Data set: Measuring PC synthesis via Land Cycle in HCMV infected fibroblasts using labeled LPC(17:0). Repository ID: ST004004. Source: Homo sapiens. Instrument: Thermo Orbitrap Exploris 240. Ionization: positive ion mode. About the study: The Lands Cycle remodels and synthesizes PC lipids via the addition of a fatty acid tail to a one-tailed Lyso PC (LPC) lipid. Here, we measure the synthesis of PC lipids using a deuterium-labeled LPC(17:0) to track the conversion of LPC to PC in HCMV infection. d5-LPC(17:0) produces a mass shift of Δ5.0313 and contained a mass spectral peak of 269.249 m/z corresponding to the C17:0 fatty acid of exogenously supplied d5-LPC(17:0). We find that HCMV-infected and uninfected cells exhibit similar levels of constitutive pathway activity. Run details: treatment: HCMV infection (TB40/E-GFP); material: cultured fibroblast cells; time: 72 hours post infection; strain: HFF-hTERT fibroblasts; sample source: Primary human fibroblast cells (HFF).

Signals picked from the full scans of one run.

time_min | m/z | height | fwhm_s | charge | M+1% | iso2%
12.00 | 687.548 | 3.0e5 | 5 | 1 | 43 | -
12.00 | 1315.204 | 1.9e5 | 4 | 1 | 97 | 69
12.00 | 722.681 | 1.8e5 | 4 | 1 | 51 | -
12.00 | 678.618 | 9.8e4 | 4 | 1 | 55 | -
12.00 | 683.574 | 9.7e4 | 3 | - | - | -
12.00 | 748.696 | 9.1e4 | 5 | 1 | 43 | -
12.00 | 1061.852 | 8.3e4 | 6 | - | - | -
12.02 | 948.801 | 3.2e5 | 7 | 1 | 96 | -
12.02 | 712.697 | 2.5e5 | 4 | 1 | 55 | -
12.02 | 1282.142 | 1.9e5 | 4 | 1 | 90 | 43
12.03 | 633.558 | 6.6e5 | 5 | 1 | 55 | 11
12.03 | 1032.895 | 1.8e5 | 8 | - | - | -
12.03 | 1277.188 | 1.1e5 | 4 | 1 | 113 | -
12.03 | 628.602 | 8.6e4 | 5 | 1 | 41 | -
12.03 | 214.217 | 7.1e4 | 21 | - | - | -
12.03 | 954.760 | 6.8e4 | 4 | - | - | -
12.04 | 489.415 | 7.4e4 | 67 | - | - | -
12.05 | 841.726 | 3.4e5 | 6 | 1 | 54 | 17
12.05 | 947.729 | 6.9e4 | 9 | - | - | -
12.06 | 916.832 | 5.1e5 | 8 | 1 | 57 | -
12.06 | 930.848 | 2.5e5 | 8 | - | - | -
12.06 | 895.715 | 2.1e5 | 7 | 1 | 56 | -
12.06 | 488.300 | 6.9e4 | 22 | - | - | -
12.07 | 994.880 | 1.5e5 | 4 | 1 | 48 | -
12.08 | 924.801 | 7.4e5 | 6 | 1 | 71 | 26
12.08 | 1008.895 | 4.9e5 | 4 | 1 | 74 | 30
12.08 | 929.757 | 1.9e5 | 6 | 1 | 65 | 23
12.09 | 1647.449 | 8.4e4 | 4 | 1 | 147 | -
12.10 | 800.728 | 4.3e5 | 4 | - | - | -
12.10 | 721.589 | 2.4e5 | 5 | - | - | -
12.12 | 654.618 | 7.8e5 | 5 | 1 | 48 | 15
12.12 | 675.550 | 1.4e5 | 8 | 1 | 41 | -
12.13 | 738.712 | 8.4e5 | 5 | 1 | 59 | -
12.13 | 970.879 | 7.6e5 | 9 | 1 | 84 | -
12.13 | 942.848 | 5.5e5 | 9 | 1 | 59 | -
12.13 | 696.666 | 1.0e5 | 4 | 1 | 69 | -
12.13 | 1296.158 | 7.8e4 | 3 | 1 | 120 | -
12.14 | 826.743 | 4.5e5 | 4 | 1 | 56 | 18
12.14 | 867.742 | 3.0e5 | 8 | 1 | 56 | 21
12.14 | 812.728 | 7.5e4 | 5 | - | - | -
12.14 | 713.563 | 7.2e4 | 8 | 1 | 55 | -
12.15 | 742.650 | 6.0e5 | 4 | 1 | 56 | 22
12.15 | 693.637 | 6.0e5 | 11 | - | - | -
12.15 | 697.589 | 5.5e5 | 10 | 1 | 51 | 12
12.15 | 747.605 | 2.5e5 | 4 | 1 | 58 | 18
12.15 | 921.730 | 1.7e5 | 8 | 1 | 61 | -
12.16 | 974.817 | 7.3e4 | 16 | 1 | 67 | -
12.16 | 973.743 | 7.0e4 | 6 | 1 | 49 | -
12.18 | 880.833 | 1.9e5 | 4 | 1 | 71 | 22
12.18 | 845.700 | 1.7e5 | 5 | 1 | 47 | -
12.18 | 551.503 | 1.1e5 | 9 | 1 | 41 | -
12.18 | 897.714 | 9.7e4 | 4 | 1 | 60 | -
12.18 | 955.772 | 7.0e4 | 9 | 1 | 49 | -
12.19 | 894.848 | 8.3e5 | 5 | 1 | 64 | 22
12.19 | 866.817 | 4.8e5 | 4 | 1 | 53 | 19
12.21 | 972.894 | 3.9e5 | 8 | 1 | 75 | -
12.21 | 1035.915 | 1.4e5 | 3 | - | - | -
12.21 | 1034.910 | 1.2e5 | 12 | - | - | -
12.24 | 906.848 | 5.4e5 | 4 | 1 | 60 | -
12.24 | 762.713 | 2.8e5 | 9 | 1 | 43 | -
12.24 | 764.728 | 2.0e5 | 6 | 1 | 68 | -
12.24 | 734.681 | 2.0e5 | 8 | 1 | 50 | -
12.24 | 912.802 | 1.4e5 | 11 | - | - | -
12.24 | 685.590 | 1.3e5 | 6 | 1 | 49 | -
12.24 | 893.757 | 1.2e5 | 8 | - | - | -
12.24 | 974.902 | 1.1e5 | 5 | - | - | -
12.25 | 888.801 | 5.8e5 | 9 | 1 | 65 | -
12.25 | 680.634 | 2.7e5 | 4 | 1 | 47 | -
12.25 | 871.715 | 2.3e5 | 5 | 1 | 62 | 30
12.25 | 572.488 | 1.1e5 | 3 | - | - | -
12.25 | 517.446 | 1.1e5 | 3 | - | - | -
12.25 | 996.894 | 1.0e5 | 6 | 1 | 58 | -
12.26 | 1322.175 | 2.2e5 | 3 | 1 | 97 | -
12.26 | 923.728 | 1.6e5 | 4 | 1 | 63 | -
12.26 | 694.641 | 1.5e5 | 11 | - | - | -
12.26 | 485.273 | 1.5e5 | 29 | - | - | -
12.26 | 1288.133 | 1.1e5 | 4 | - | - | -
12.26 | 420.319 | 9.2e4 | 11 | - | - | -
12.26 | 467.262 | 9.1e4 | 16 | - | - | -
12.27 | 1891.785 | 8.9e5 | 3 | 1 | 135 | 94
12.27 | 1351.296 | 8.9e5 | 3 | 1 | 111 | 55
12.27 | 712.697 | 7.9e5 | 4 | 1 | 50 | 15
12.27 | 684.665 | 4.8e5 | 5 | 1 | 53 | 13
12.27 | 1480.326 | 4.3e5 | 4 | 1 | 105 | 65
12.27 | 1317.219 | 2.4e5 | 3 | - | - | -
12.27 | 698.681 | 2.4e5 | 4 | 1 | 50 | -
12.27 | 1337.281 | 2.0e5 | 3 | 1 | 87 | -
12.27 | 1309.250 | 1.8e5 | 3 | 1 | 104 | 52
12.27 | 577.519 | 1.8e5 | 8 | 1 | 48 | -
12.27 | 1289.137 | 1.7e5 | 3 | - | - | -
12.27 | 938.817 | 1.3e5 | 4 | - | - | -
12.27 | 1305.218 | 1.2e5 | 3 | 1 | 104 | -
12.27 | 880.847 | 1.1e5 | 3 | - | - | -
12.27 | 704.516 | 9.3e4 | 9 | - | - | -
12.27 | 656.634 | 9.1e4 | 3 | - | - | -
12.27 | 1344.237 | 8.9e4 | 3 | - | - | -
12.27 | 516.332 | 7.4e4 | 32 | - | - | -
12.27 | 399.366 | 7.1e4 | 8 | - | - | -
12.27 | 1012.917 | 6.9e4 | 8 | - | - | -
12.27 | 931.771 | 6.9e4 | 8 | 1 | 85 | -
12.28 | 925.804 | 2.7e5 | 4 | - | - | -
12.28 | 663.548 | 2.2e5 | 5 | 1 | 45 | -
12.28 | 723.605 | 1.9e5 | 5 | 1 | 62 | -
12.28 | 688.199 | 1.0e5 | 11 | - | - | -
12.28 | 993.935 | 8.7e4 | 3 | - | - | -
12.28 | 1340.148 | 7.0e4 | 3 | - | - | -
12.29 | 718.650 | 7.3e5 | 5 | 1 | 58 | 17
12.29 | 393.291 | 1.0e5 | 60 | - | - | -
12.29 | 788.727 | 8.0e4 | 8 | - | - | -
12.30 | 802.743 | 3.4e5 | 5 | 1 | 58 | 20
12.30 | 1918.806 | 1.6e5 | 3 | 1 | 92 | -
12.30 | 1506.342 | 1.5e5 | 4 | 1 | 99 | 60
12.31 | 1922.758 | 1.5e5 | 3 | 1 | 182 | -
12.31 | 1277.196 | 1.2e5 | 4 | 1 | 89 | -
12.31 | 1377.312 | 1.1e5 | 3 | - | - | -
12.31 | 454.374 | 1.0e5 | 24 | - | - | -
12.33 | 1298.174 | 9.1e5 | 3 | 1 | 88 | 41
12.34 | 918.848 | 6.2e5 | 8 | 1 | 72 | -
12.34 | 1949.776 | 2.4e5 | 3 | 1 | 65 | -
12.34 | 897.731 | 1.7e5 | 6 | - | - | -
12.34 | 949.744 | 1.5e5 | 5 | 1 | 61 | -
12.34 | 743.584 | 8.6e4 | 4 | - | - | -
12.35 | 651.607 | 3.1e5 | 5 | 1 | 50 | -
12.35 | 950.817 | 2.9e5 | 6 | 1 | 84 | -
12.35 | 1532.357 | 2.3e5 | 6 | 1 | 100 | 63
12.35 | 690.567 | 2.2e5 | 8 | - | - | -
12.35 | 750.712 | 1.5e5 | 8 | - | - | -
12.35 | 1021.958 | 1.3e5 | 6 | - | - | -
12.35 | 835.239 | 1.2e5 | 8 | - | - | -
12.35 | 215.179 | 1.1e5 | 7 | - | - | -
12.35 | 372.362 | 1.1e5 | 8 | - | - | -
12.35 | 812.541 | 9.8e4 | 9 | - | - | -
12.35 | 1064.870 | 9.2e4 | 7 | - | - | -
12.35 | 277.180 | 7.6e4 | 18 | - | - | -
12.36 | 397.383 | 7.8e4 | 5 | - | - | -
12.37 | 741.577 | 4.5e5 | 6 | 1 | 53 | -
12.37 | 287.273 | 1.4e5 | 6 | - | - | -
12.37 | 229.195 | 1.1e5 | 3 | - | - | -
12.37 | 233.226 | 8.1e4 | 8 | - | - | -
12.37 | 217.195 | 6.9e4 | 3 | - | - | -
12.38 | 1302.207 | 3.7e5 | 5 | 1 | 85 | 40
12.38 | 1019.951 | 3.3e5 | 5 | 1 | 93 | -
12.38 | 735.560 | 2.1e5 | 5 | - | - | -
12.38 | 243.211 | 1.8e5 | 6 | 1 | 28 | -
12.38 | 259.242 | 1.7e5 | 5 | - | - | -
12.38 | 758.568 | 1.6e5 | 6 | 1 | 54 | -
12.38 | 731.547 | 1.2e5 | 6 | - | - | -
12.38 | 1063.867 | 1.2e5 | 8 | - | - | -
12.38 | 313.289 | 1.1e5 | 4 | - | - | -
12.38 | 273.258 | 1.1e5 | 5 | - | - | -
12.38 | 203.179 | 9.1e4 | 5 | - | - | -
12.38 | 386.378 | 8.9e4 | 9 | - | - | -
12.38 | 809.564 | 8.8e4 | 5 | - | - | -
12.39 | 1974.785 | 6.1e5 | 5 | 1 | 139 | -
12.39 | 1404.331 | 5.1e5 | 3 | 1 | 35 | -
12.39 | 724.697 | 4.4e5 | 6 | 1 | 58 | -
12.39 | 1969.832 | 3.2e5 | 4 | 1 | 152 | -
12.39 | 1403.328 | 3.1e5 | 6 | - | - | -
12.39 | 682.649 | 1.7e5 | 6 | 1 | 55 | -
12.39 | 257.226 | 1.4e5 | 5 | - | - | -
12.39 | 1362.286 | 1.3e5 | 4 | - | - | -
12.39 | 906.855 | 1.1e5 | 11 | - | - | -
12.39 | 1058.911 | 9.7e4 | 6 | - | - | -
12.39 | 558.421 | 9.5e4 | 5 | - | - | -
12.39 | 803.547 | 9.0e4 | 6 | - | - | -
12.39 | 1361.282 | 8.9e4 | 4 | - | - | -
12.39 | 691.569 | 8.0e4 | 7 | - | - | -
12.39 | 704.516 | 7.9e4 | 9 | - | - | -
12.39 | 751.716 | 7.1e4 | 8 | - | - | -
12.39 | 724.660 | 7.0e4 | 5 | - | - | -
12.40 | 838.786 | 8.0e5 | 4 | 1 | 59 | 15
12.40 | 922.879 | 3.6e5 | 4 | 1 | 62 | 19
12.40 | 706.650 | 2.2e5 | 4 | 1 | 57 | -
12.40 | 1340.164 | 1.6e5 | 4 | 1 | 106 | 66
12.40 | 1346.250 | 1.3e5 | 4 | 1 | 85 | -
12.40 | 1390.317 | 1.1e5 | 4 | 1 | 73 | -
12.40 | 602.447 | 8.9e4 | 11 | - | - | -
12.40 | 976.832 | 8.8e4 | 18 | - | - | -
12.40 | 209.201 | 8.5e4 | 8 | - | - | -
12.40 | 660.614 | 8.2e4 | 18 | - | - | -
12.40 | 907.260 | 7.5e4 | 6 | - | - | -
12.40 | 1393.179 | 7.5e4 | 4 | - | - | -
12.40 | 247.242 | 7.1e4 | 8 | - | - | -
12.40 | 431.243 | 6.8e4 | 7 | - | - | -
12.41 | 689.563 | 4.3e5 | 8 | - | - | -
12.41 | 914.817 | 2.3e5 | 7 | 1 | 62 | -
12.41 | 1558.372 | 1.2e5 | 4 | 1 | 87 | 62
12.41 | 898.734 | 1.2e5 | 10 | - | - | -
12.41 | 603.534 | 1.1e5 | 9 | - | - | -
12.41 | 761.588 | 1.1e5 | 4 | - | - | -
12.41 | 843.740 | 8.4e4 | 3 | - | - | -
12.41 | 531.462 | 7.0e4 | 28 | - | - | -
12.41 | 663.610 | 6.9e4 | 6 | - | - | -
12.42 | 1307.234 | 2.1e5 | 4 | 1 | 85 | 48
12.42 | 975.760 | 8.2e4 | 6 | - | - | -
12.43 | 926.817 | 7.7e5 | 7 | 1 | 67 | -
12.43 | 1010.911 | 4.0e5 | 6 | 1 | 82 | -
12.43 | 1312.190 | 2.8e5 | 3 | 1 | 106 | 46
12.43 | 916.829 | 1.0e5 | 8 | - | - | -
12.43 | 879.742 | 8.1e4 | 15 | - | - | -
12.43 | 1350.205 | 8.0e4 | 5 | - | - | -
12.44 | 661.590 | 7.6e5 | 9 | 1 | 46 | 13
12.44 | 944.864 | 7.2e5 | 6 | 1 | 63 | -
12.44 | 958.879 | 5.1e5 | 8 | 1 | 62 | -
12.44 | 740.725 | 3.7e5 | 8 | 1 | 60 | 22
12.44 | 828.759 | 3.0e5 | 4 | 1 | 64 | 22
12.44 | 931.773 | 2.0e5 | 6 | 1 | 60 | -
12.44 | 656.634 | 1.9e5 | 4 | - | - | -
12.44 | 996.896 | 1.5e5 | 4 | 1 | 59 | -
12.44 | 1351.208 | 1.2e5 | 3 | - | - | -
12.44 | 808.774 | 7.0e4 | 5 | - | - | -
12.45 | 778.766 | 8.7e5 | 4 | 1 | 50 | 15
12.45 | 744.665 | 4.6e5 | 5 | 1 | 60 | 21
12.45 | 749.621 | 1.9e5 | 5 | 1 | 53 | 21
12.45 | 814.742 | 8.5e4 | 4 | - | - | -
12.46 | 869.757 | 2.8e5 | 6 | 1 | 65 | 26
12.46 | 923.746 | 2.3e5 | 6 | 1 | 66 | 28
12.46 | 288.922 | 1.1e5 | 91 | - | - | -
12.46 | 802.744 | 7.3e4 | 4 | - | - | -
12.47 | 948.894 | 7.9e5 | 8 | 1 | 69 | 26
12.47 | 1036.926 | 1.6e5 | 9 | - | - | -
12.47 | 1338.206 | 7.2e4 | 6 | 1 | 133 | 58
12.48 | 736.697 | 2.2e5 | 6 | 1 | 61 | -
12.48 | 715.579 | 1.5e5 | 6 | 1 | 67 | -
12.49 | 952.832 | 3.1e5 | 8 | 1 | 75 | -
12.49 | 649.589 | 1.0e5 | 4 | - | - | -
12.49 | 957.787 | 8.5e4 | 7 | 1 | 64 | -
12.49 | 650.593 | 7.6e4 | 4 | - | - | -
12.49 | 1377.224 | 7.1e4 | 3 | - | - | -
12.50 | 764.728 | 3.3e5 | 6 | 1 | 64 | -
12.54 | 1037.930 | 1.3e5 | 9 | - | - | -
12.54 | 940.833 | 1.0e5 | 9 | - | - | -
12.54 | 383.367 | 7.9e4 | 8 | - | - | -
12.55 | 974.910 | 9.1e5 | 4 | 1 | 69 | 25
12.55 | 929.833 | 5.4e5 | 16 | - | - | -
12.55 | 1012.926 | 4.7e5 | 9 | 1 | 79 | 31
12.55 | 895.773 | 2.4e5 | 6 | - | - | -
12.55 | 998.910 | 1.6e5 | 6 | 1 | 96 | -
12.55 | 1796.484 | 1.4e5 | 3 | 1 | 76 | 64
12.55 | 1052.865 | 1.2e5 | 7 | 1 | 50 | -
12.55 | 978.848 | 1.2e5 | 9 | 1 | 59 | -
12.55 | 968.771 | 9.5e4 | 10 | 1 | 78 | -
12.55 | 834.791 | 7.7e4 | 5 | 1 | 57 | -
12.55 | 810.755 | 7.4e4 | 4 | 1 | 65 | -
12.55 | 1024.925 | 7.4e4 | 7 | 1 | 51 | -
12.55 | 918.885 | 7.1e4 | 4 | 1 | 76 | -
12.55 | 1795.485 | 6.9e4 | 3 | - | - | -
12.58 | 770.681 | 5.2e5 | 4 | 1 | 53 | 16
12.58 | 854.775 | 3.2e5 | 5 | 1 | 76 | 20
12.58 | 775.636 | 1.7e5 | 6 | 1 | 60 | -
12.58 | 754.743 | 1.4e5 | 5 | 1 | 67 | -
12.58 | 670.650 | 9.3e4 | 5 | 1 | 53 | -
12.59 | 928.833 | 6.5e5 | 10 | - | - | -
12.60 | 766.744 | 5.4e5 | 8 | 1 | 55 | 20
12.60 | 682.650 | 4.5e5 | 7 | 1 | 50 | 14
12.60 | 894.849 | 3.6e5 | 4 | 1 | 62 | 20
12.60 | 873.732 | 1.4e5 | 4 | 1 | 61 | -
12.60 | 724.697 | 7.9e4 | 7 | - | - | -
12.61 | 922.880 | 7.7e5 | 4 | 1 | 57 | 20
12.61 | 687.605 | 5.3e5 | 9 | 1 | 63 | 16
12.61 | 908.863 | 2.0e5 | 6 | 1 | 76 | 19
12.61 | 933.788 | 1.9e5 | 11 | 1 | 61 | -
12.62 | 916.833 | 2.0e5 | 13 | - | - | -
12.62 | 758.570 | 1.8e5 | 5 | - | - | -
12.62 | 786.601 | 1.3e5 | 3 | 1 | 48 | -
12.62 | 761.589 | 1.3e5 | 4 | - | - | -
12.62 | 788.615 | 1.1e5 | 6 | - | - | -
12.63 | 240.269 | 2.2e5 | 5 | 1 | 14 | -
12.64 | 720.666 | 8.6e5 | 4 | 1 | 48 | 15
12.64 | 804.759 | 7.3e5 | 4 | 1 | 60 | 22
12.64 | 663.605 | 1.8e5 | 4 | 1 | 36 | -
12.64 | 790.744 | 1.3e5 | 5 | 1 | 56 | -
12.64 | 741.594 | 6.9e4 | 5 | 1 | 49 | -
12.65 | 725.621 | 5.2e5 | 5 | 1 | 47 | 13
12.65 | 917.835 | 1.4e5 | 8 | - | - | -
12.65 | 762.713 | 8.7e4 | 4 | 1 | 43 | -
12.68 | 920.864 | 5.3e5 | 6 | 1 | 62 | -
12.68 | 899.746 | 2.2e5 | 5 | 1 | 54 | 18
12.68 | 951.760 | 9.0e4 | 6 | - | - | -
12.70 | 689.621 | 7.9e4 | 3 | - | - | -
12.71 | 266.284 | 8.2e4 | 6 | - | - | -
12.72 | 792.759 | 1.2e5 | 3 | 1 | 45 | -
12.72 | 708.666 | 9.0e4 | 4 | - | - | -
12.76 | 946.879 | 6.9e5 | 4 | 1 | 61 | -
12.76 | 740.728 | 5.6e5 | 4 | 1 | 51 | 12
12.76 | 961.899 | 4.1e5 | 4 | - | - | -
12.76 | 954.848 | 3.9e5 | 8 | 1 | 60 | -
12.76 | 1407.359 | 3.7e5 | 3 | 1 | 120 | 54
12.76 | 712.697 | 3.5e5 | 5 | 1 | 56 | 22
12.76 | 746.681 | 3.4e5 | 7 | 1 | 60 | 13
12.76 | 1038.942 | 2.1e5 | 4 | 1 | 77 | -
12.76 | 925.762 | 1.5e5 | 6 | 1 | 64 | -
12.76 | 1562.405 | 1.3e5 | 3 | 1 | 134 | 73
12.76 | 1393.343 | 1.0e5 | 3 | 1 | 107 | -
12.76 | 750.559 | 9.7e4 | 4 | - | - | -
12.76 | 1317.116 | 8.9e4 | 5 | 1 | 59 | 90
12.76 | 1870.501 | 6.9e4 | 3 | 1 | 143 | -
12.77 | 1323.265 | 7.7e5 | 4 | 1 | 99 | 59
12.77 | 691.579 | 2.1e5 | 5 | 1 | 48 | -
12.77 | 830.775 | 2.0e5 | 8 | 1 | 76 | -
12.77 | 1306.238 | 1.6e5 | 3 | 1 | 118 | -
12.77 | 1980.832 | 1.6e5 | 3 | 1 | 163 | -
12.77 | 726.712 | 1.3e5 | 4 | 1 | 57 | -
12.77 | 894.885 | 1.2e5 | 5 | - | - | -
12.77 | 751.637 | 1.1e5 | 8 | 1 | 59 | -
12.77 | 341.269 | 8.5e4 | 18 | - | - | -
12.77 | 879.742 | 8.2e4 | 24 | - | - | -
12.77 | 1065.883 | 7.2e4 | 5 | 1 | 56 | -
12.78 | 810.791 | 1.4e5 | 4 | 1 | 46 | -
12.81 | 1354.236 | 3.6e5 | 3 | 1 | 110 | 54
12.81 | 866.817 | 3.3e5 | 8 | 1 | 55 | 16
12.81 | 1349.280 | 3.0e5 | 3 | 1 | 117 | 45
12.82 | 1015.945 | 5.3e5 | 7 | 1 | 41 | -
12.82 | 1375.297 | 2.1e5 | 3 | 1 | 119 | 52
12.82 | 972.895 | 1.8e5 | 8 | - | - | -
12.82 | 951.914 | 1.5e5 | 3 | - | - | -
12.82 | 942.849 | 1.3e5 | 13 | - | - | -
12.82 | 1001.930 | 1.2e5 | 8 | - | - | -
12.82 | 1026.942 | 7.3e4 | 4 | 1 | 81 | -
12.83 | 766.744 | 5.2e5 | 5 | 1 | 57 | 20
12.83 | 738.712 | 3.6e5 | 5 | 1 | 51 | -
12.83 | 1380.252 | 2.3e5 | 4 | 1 | 101 | 63
12.83 | 752.728 | 1.6e5 | 5 | 1 | 73 | -
12.83 | 943.852 | 1.3e5 | 6 | - | - | -
12.83 | 724.680 | 1.0e5 | 6 | - | - | -
12.84 | 717.595 | 1.8e5 | 5 | 1 | 67 | -
12.84 | 769.608 | 8.7e4 | 3 | - | - | -
12.86 | 1014.942 | 7.4e5 | 8 | - | - | -
12.86 | 836.806 | 2.4e5 | 6 | 1 | 62 | 17
12.86 | 1000.927 | 2.2e5 | 7 | - | - | -
12.86 | 920.900 | 2.0e5 | 6 | 1 | 77 | 27
12.86 | 981.867 | 1.3e5 | 19 | - | - | -
12.86 | 734.681 | 7.9e4 | 5 | - | - | -
12.87 | 935.804 | 2.2e5 | 9 | 1 | 69 | -
12.87 | 841.762 | 1.0e5 | 5 | 1 | 83 | -
12.89 | 892.833 | 3.8e5 | 8 | 1 | 64 | -
12.89 | 772.697 | 3.1e5 | 5 | 1 | 59 | 18
12.90 | 856.791 | 3.0e5 | 4 | 1 | 60 | 17
12.90 | 977.930 | 2.0e5 | 5 | 1 | 41 | -
12.90 | 777.652 | 1.5e5 | 4 | 1 | 63 | -
12.90 | 1346.149 | 8.7e4 | 20 | - | - | -
12.91 | 863.825 | 6.9e4 | 8 | - | - | -
12.93 | 689.621 | 8.7e4 | 9 | - | - | -
12.95 | 1002.941 | 1.3e5 | 8 | - | - | -
12.95 | 862.822 | 1.1e5 | 7 | - | - | -
12.95 | 1345.145 | 1.0e5 | 24 | - | - | -
12.95 | 946.917 | 9.4e4 | 8 | 1 | 62 | -
12.96 | 722.681 | 5.5e5 | 6 | 1 | 58 | -
12.96 | 727.637 | 4.3e5 | 5 | 1 | 53 | 13
12.96 | 918.849 | 2.1e5 | 9 | 1 | 62 | -
12.96 | 792.760 | 8.7e4 | 6 | 1 | 59 | -
12.96 | 923.805 | 7.2e4 | 8 | 1 | 54 | -
12.96 | 832.813 | 7.2e4 | 4 | 1 | 42 | -
12.97 | 806.774 | 3.6e5 | 4 | 1 | 63 | 23
13.00 | 956.864 | 3.4e5 | 11 | 1 | 75 | -
13.00 | 922.880 | 1.6e5 | 6 | 1 | 74 | 28
13.01 | 885.788 | 6.5e5 | 5 | 1 | 56 | 21
13.01 | 950.911 | 3.4e5 | 5 | 1 | 70 | 24
13.01 | 936.894 | 1.2e5 | 9 | - | - | -
13.01 | 901.762 | 8.3e4 | 5 | 1 | 42 | -
13.01 | 961.820 | 7.8e4 | 9 | 1 | 70 | -
13.02 | 798.713 | 9.2e4 | 5 | 1 | 62 | -
13.05 | 1040.958 | 1.8e5 | 9 | 1 | 71 | -
13.06 | 794.775 | 2.1e5 | 4 | 1 | 48 | -
13.06 | 715.637 | 1.5e5 | 5 | 1 | 50 | -
13.06 | 944.863 | 1.4e5 | 9 | - | - | -
13.06 | 1347.158 | 1.0e5 | 11 | 1 | 70 | -
13.07 | 710.681 | 1.2e5 | 4 | 1 | 57 | -
13.08 | 911.804 | 4.7e5 | 6 | 1 | 72 | 23
13.08 | 982.879 | 2.4e5 | 15 | 1 | 82 | -
13.08 | 1028.958 | 6.8e4 | 8 | - | - | -
13.09 | 748.697 | 8.9e5 | 5 | 1 | 56 | 15
13.09 | 832.791 | 7.4e5 | 5 | 1 | 60 | 21
13.09 | 753.652 | 4.5e5 | 5 | 1 | 56 | 20
13.09 | 976.926 | 3.6e5 | 6 | 1 | 69 | 27
13.09 | 948.895 | 1.8e5 | 6 | 1 | 82 | -
13.09 | 818.775 | 1.5e5 | 5 | 1 | 50 | -
13.09 | 790.744 | 9.1e4 | 5 | 1 | 57 | -
13.09 | 769.626 | 8.1e4 | 4 | 1 | 50 | -
13.09 | 927.778 | 7.2e4 | 6 | 1 | 57 | -
13.13 | 1002.942 | 1.6e5 | 6 | - | - | -
13.13 | 974.911 | 9.9e4 | 8 | 1 | 74 | -
13.13 | 268.300 | 6.9e4 | 5 | - | - | -
13.16 | 932.864 | 9.2e5 | 7 | 1 | 70 | 28
13.17 | 1016.958 | 7.5e5 | 6 | 1 | 71 | 29
13.17 | 937.820 | 2.5e5 | 7 | 1 | 76 | 31
13.17 | 1003.946 | 1.2e5 | 6 | - | - | -
13.20 | 843.778 | 7.3e4 | 6 | 1 | 86 | -
13.21 | 922.916 | 1.1e5 | 4 | 1 | 61 | 24
13.21 | 838.822 | 1.0e5 | 4 | 1 | 58 | -
13.21 | 894.849 | 8.0e4 | 6 | 1 | 61 | -
13.21 | 1044.981 | 7.6e4 | 9 | - | - | -
13.22 | 774.713 | 3.9e5 | 6 | 1 | 60 | 17
13.22 | 858.806 | 3.0e5 | 5 | 1 | 66 | 20
13.23 | 779.668 | 1.8e5 | 5 | 1 | 76 | 17
13.23 | 964.838 | 7.6e4 | 9 | - | - | -
13.24 | 703.637 | 3.4e5 | 5 | 1 | 51 | 14
13.24 | 1042.973 | 2.7e5 | 8 | - | - | -
13.25 | 958.879 | 4.4e5 | 11 | 1 | 75 | -
13.25 | 782.775 | 2.5e5 | 4 | 1 | 66 | 17
